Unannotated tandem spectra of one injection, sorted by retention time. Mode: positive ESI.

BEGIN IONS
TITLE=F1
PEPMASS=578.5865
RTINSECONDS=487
69.0693 1
266.2856 22
278.2279 2
284.3077 7
550.6198 3
560.5751 33
578.5839 100
END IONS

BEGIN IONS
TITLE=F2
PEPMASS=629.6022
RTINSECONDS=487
262.2514 8
263.2575 5
412.3508 10
440.3864 8
468.4135 6
556.4858 2
556.5151 9
611.5707 5
611.5969 2
629.5971 100
END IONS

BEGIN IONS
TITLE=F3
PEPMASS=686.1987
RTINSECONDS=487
357.0598 3
429.0949 21
430.0924 15
431.0859 24
686.2001 100
END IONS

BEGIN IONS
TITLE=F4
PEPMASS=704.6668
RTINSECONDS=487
59.0659 20
125.0034 2
184.0723 54
185.0718 14
704.6604 100
END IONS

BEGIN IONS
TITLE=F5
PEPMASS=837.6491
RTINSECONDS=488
165.0931 4
184.0732 14
652.5767 8
653.6016 23
654.6135 62
777.5719 11
778.5408 10
778.6053 100
835.0121 11
835.0468 3
END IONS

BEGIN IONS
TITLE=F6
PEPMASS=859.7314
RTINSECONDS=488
184.0743 22
184.0901 3
801.6384 23
801.6877 100
859.7433 24
END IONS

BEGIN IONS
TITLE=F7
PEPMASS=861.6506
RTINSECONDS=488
184.0758 9
678.6055 80
801.4716 29
802.5993 100
802.6527 58
802.6968 52
803.6767 10
803.7041 81
807.7090 29
823.6374 69
823.6799 29
END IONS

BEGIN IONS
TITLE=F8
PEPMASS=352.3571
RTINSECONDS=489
74.1020 3
88.1146 8
102.1378 1
143.1568 2
197.1214 4
269.1532 5
279.0974 12
352.3569 100
END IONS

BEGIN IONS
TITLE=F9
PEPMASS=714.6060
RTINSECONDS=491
147.1203 4
149.1367 2
203.1775 6
215.1773 3
217.1965 3
243.2109 5
259.2376 3
339.2872 15
341.2891 2
369.3541 100
380.2972 7
415.3194 9
423.2327 4
441.3305 6
679.5798 6
697.5486 4
697.5702 9
714.5962 61
END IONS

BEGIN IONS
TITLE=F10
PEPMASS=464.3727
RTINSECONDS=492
74.0984 22
222.0931 9
343.0125 8
343.0353 3
431.0952 3
447.1302 27
464.3759 100
END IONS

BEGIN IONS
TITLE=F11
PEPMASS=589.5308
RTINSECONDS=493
59.0614 22
59.0686 10
88.1136 2
221.1166 15
314.2443 2
589.5386 100
END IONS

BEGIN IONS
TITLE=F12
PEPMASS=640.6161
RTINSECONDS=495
250.1797 6
339.2840 19
339.3004 15
340.2897 8
341.3051 27
367.3180 3
605.5311 21
605.5527 94
622.6224 10
623.5490 7
640.6190 100
END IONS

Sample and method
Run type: pooled QC
Method: QTOF positive mode
Dataset: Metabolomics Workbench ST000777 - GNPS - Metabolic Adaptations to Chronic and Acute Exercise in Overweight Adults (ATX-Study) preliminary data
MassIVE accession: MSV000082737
